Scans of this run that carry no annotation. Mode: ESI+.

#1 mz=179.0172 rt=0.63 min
+++ >20%: 101.003, 108.496. ++ 5-20%: 150.111.

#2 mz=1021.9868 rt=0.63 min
+++ >20%: 599.650, 712.153, 804.730, 872.630, 894.549, 899.884, 943.991, 945.002, 946.021. ++ 5-20%: 924.529.

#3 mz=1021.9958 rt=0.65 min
+++ >20%: 608.755, 616.305, 677.701, 724.705, 811.762, 932.747, 943.938, 943.997, 944.123, 945.005.

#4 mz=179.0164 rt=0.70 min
+++ >20%: 101.004, 116.936, 121.061, 132.941, 139.007. ++ 5-20%: 162.044.

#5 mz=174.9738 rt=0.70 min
+++ >20%: 98.991, 106.996, 112.070, 115.968, 116.005, 130.061, 131.972, 138.953, 141.975, 156.972.

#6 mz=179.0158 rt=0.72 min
+++ >20%: 101.002, 124.975, 134.941.

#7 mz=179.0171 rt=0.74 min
+++ >20%: 100.999, 102.004, 103.050, 118.002.

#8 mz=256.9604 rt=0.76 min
+++ >20%: 101.948, 132.937, 132.964, 134.954, 157.044, 168.962, 186.925, 213.056, 217.870, 218.935.

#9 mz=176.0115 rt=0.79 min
+++ >20%: 107.002, 108.957, 116.006, 117.003, 128.960, 139.952, 156.964.

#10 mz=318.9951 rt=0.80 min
+++ >20%: 116.073, 132.969, 162.969, 163.980, 180.986, 202.853. + <5%: 291.125, 293.202.

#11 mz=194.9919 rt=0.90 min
+++ >20%: 123.005, 134.959, 152.953, 156.957, 157.973.

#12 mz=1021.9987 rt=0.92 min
+++ >20%: 529.089, 543.784, 590.856, 793.887, 800.957, 884.978, 943.977, 944.943, 945.928, 945.977.

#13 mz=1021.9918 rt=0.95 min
+++ >20%: 337.109, 403.895, 469.427, 617.838, 627.797, 701.417, 943.738, 943.978, 944.984, 945.990.

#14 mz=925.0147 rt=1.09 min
+++ >20%: 922.014, 923.014. ++ 5-20%: 155.991, 321.943, 464.863, 567.668, 677.972, 678.991, 790.001, 791.891.

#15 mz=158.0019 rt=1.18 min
+++ >20%: 97.986, 107.003, 116.008, 133.987, 143.007.

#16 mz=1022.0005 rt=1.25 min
+++ >20%: 107.968, 517.741, 565.830, 616.854, 624.843, 777.973, 943.981, 944.952, 944.994, 945.992.

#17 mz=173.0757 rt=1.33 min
+++ >20%: 116.904, 116.930, 138.951, 139.104, 156.957. ++ 5-20%: 148.867.

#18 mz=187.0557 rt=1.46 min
+++ >20%: 114.963, 116.956, 120.956, 126.968, 129.891, 130.948.

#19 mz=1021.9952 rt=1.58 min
+++ >20%: 98.066, 464.690, 532.756, 545.938, 596.617, 723.964, 836.707, 944.006, 944.982, 945.051.

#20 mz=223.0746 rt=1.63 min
+++ >20%: 96.939, 102.914, 119.962, 121.028, 132.994, 162.942, 204.085, 223.074.

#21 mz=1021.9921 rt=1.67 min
+++ >20%: 101.031, 651.743, 666.633, 704.842, 750.607, 797.108, 943.992, 944.985. + <5%: 825.228.

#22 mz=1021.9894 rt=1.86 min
+++ >20%: 261.017, 332.978, 547.913, 616.884, 621.683, 623.684, 636.458, 944.020, 945.001, 990.195.

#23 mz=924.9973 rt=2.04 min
+++ >20%: 922.007, 923.006. ++ 5-20%: 281.013, 320.908, 321.934, 453.947, 524.000, 565.967, 657.969, 789.973.

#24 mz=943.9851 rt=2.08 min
+++ >20%: 375.027, 501.772, 528.859, 621.628, 653.771, 686.740, 732.650, 763.535, 810.617, 943.999.

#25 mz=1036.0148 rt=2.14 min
+++ >20%: 561.916, 696.753, 752.695, 843.335, 893.713, 944.011. ++ 5-20%: 944.941. + <5%: 618.349.

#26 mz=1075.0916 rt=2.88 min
+++ >20%: 107.966, 153.101, 154.099, 157.089, 416.434, 482.103, 527.753, 565.792, 943.993, 944.034.

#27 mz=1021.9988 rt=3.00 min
+++ >20%: 436.865, 612.103, 633.685, 694.760, 733.761, 793.051, 943.781, 944.015, 944.135, 944.976.

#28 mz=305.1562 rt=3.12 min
+++ >20%: 97.025, 101.948, 112.993, 140.912, 158.935, 179.880, 221.948, 234.956.

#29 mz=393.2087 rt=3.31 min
+++ >20%: 149.018, 175.070, 284.920, 311.171, 314.159, 319.868, 327.841, 338.733.

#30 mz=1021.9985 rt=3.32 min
+++ >20%: 331.251, 449.374, 485.929, 728.685, 840.858, 873.082, 943.974, 944.349, 944.959, 945.003.

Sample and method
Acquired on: maXis
Preparation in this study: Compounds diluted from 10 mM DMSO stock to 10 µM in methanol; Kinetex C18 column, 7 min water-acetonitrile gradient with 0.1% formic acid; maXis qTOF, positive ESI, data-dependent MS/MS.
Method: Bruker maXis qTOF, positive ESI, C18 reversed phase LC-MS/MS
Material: natural product library compound MLS001142796
Run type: standard
Data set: NIH Natural Products Library
